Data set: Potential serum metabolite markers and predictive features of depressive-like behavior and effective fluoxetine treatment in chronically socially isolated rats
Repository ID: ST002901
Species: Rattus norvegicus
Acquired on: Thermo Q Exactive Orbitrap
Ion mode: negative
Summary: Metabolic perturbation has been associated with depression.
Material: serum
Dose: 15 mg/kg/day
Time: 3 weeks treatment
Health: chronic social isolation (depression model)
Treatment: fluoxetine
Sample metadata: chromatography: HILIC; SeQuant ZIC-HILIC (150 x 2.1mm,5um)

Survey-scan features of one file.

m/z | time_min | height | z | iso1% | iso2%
510.2301 | 6.10 | 1.8e5 | 1 | 27 | -
191.0205 | 6.10 | 1.8e5 | 1 | 9 | -
152.1091 | 6.10 | 1.3e5 | 1 | 12 | -
115.0778 | 6.10 | 1.1e5 | - | - | -
592.3044 | 6.10 | 1.1e5 | - | - | -
481.1823 | 6.10 | 9.0e4 | - | - | -
140.1093 | 6.10 | 5.2e4 | - | - | -
350.1278 | 6.10 | 5.1e4 | - | - | -
130.0885 | 6.10 | 4.5e4 | - | - | -
194.1193 | 6.10 | 3.7e4 | - | - | -
186.0416 | 6.10 | 3.7e4 | - | - | -
136.0415 | 6.10 | 3.6e4 | - | - | -
454.0446 | 6.10 | 3.6e4 | - | - | -
456.0416 | 6.10 | 3.5e4 | - | - | -
479.1880 | 6.10 | 3.4e4 | - | - | -
412.1824 | 6.10 | 3.4e4 | - | - | -
416.1229 | 6.10 | 3.4e4 | - | - | -
360.1276 | 6.10 | 3.2e4 | - | - | -
134.0988 | 6.10 | 3.2e4 | - | - | -
410.1659 | 6.10 | 2.2e4 | - | - | -
173.0939 | 6.10 | 2.2e4 | - | - | -
294.1555 | 6.10 | 2.2e4 | - | - | -
254.1643 | 6.10 | 2.1e4 | - | - | -
433.0676 | 6.10 | 2.1e4 | - | - | -
230.1400 | 6.10 | 2.0e4 | - | - | -
199.0731 | 6.10 | 1.9e4 | - | - | -
593.2736 | 6.10 | 1.9e4 | - | - | -
100.0413 | 6.10 | 1.7e4 | - | - | -
420.1486 | 6.10 | 1.6e4 | - | - | -
73.0365 | 6.10 | 1.6e4 | - | - | -
405.1562 | 6.10 | 1.5e4 | - | - | -
376.1434 | 6.10 | 1.5e4 | - | - | -
181.0185 | 6.10 | 1.5e4 | - | - | -
359.1346 | 6.10 | 1.4e4 | - | - | -
263.0771 | 6.10 | 1.2e4 | - | - | -
304.0494 | 6.10 | 1.2e4 | - | - | -
94.9816 | 6.10 | 8.6e3 | - | - | -
248.1504 | 6.16 | 3.8e5 | 1 | 13 | -
129.0570 | 6.16 | 3.5e5 | - | - | -
280.0858 | 6.16 | 3.3e5 | - | - | -
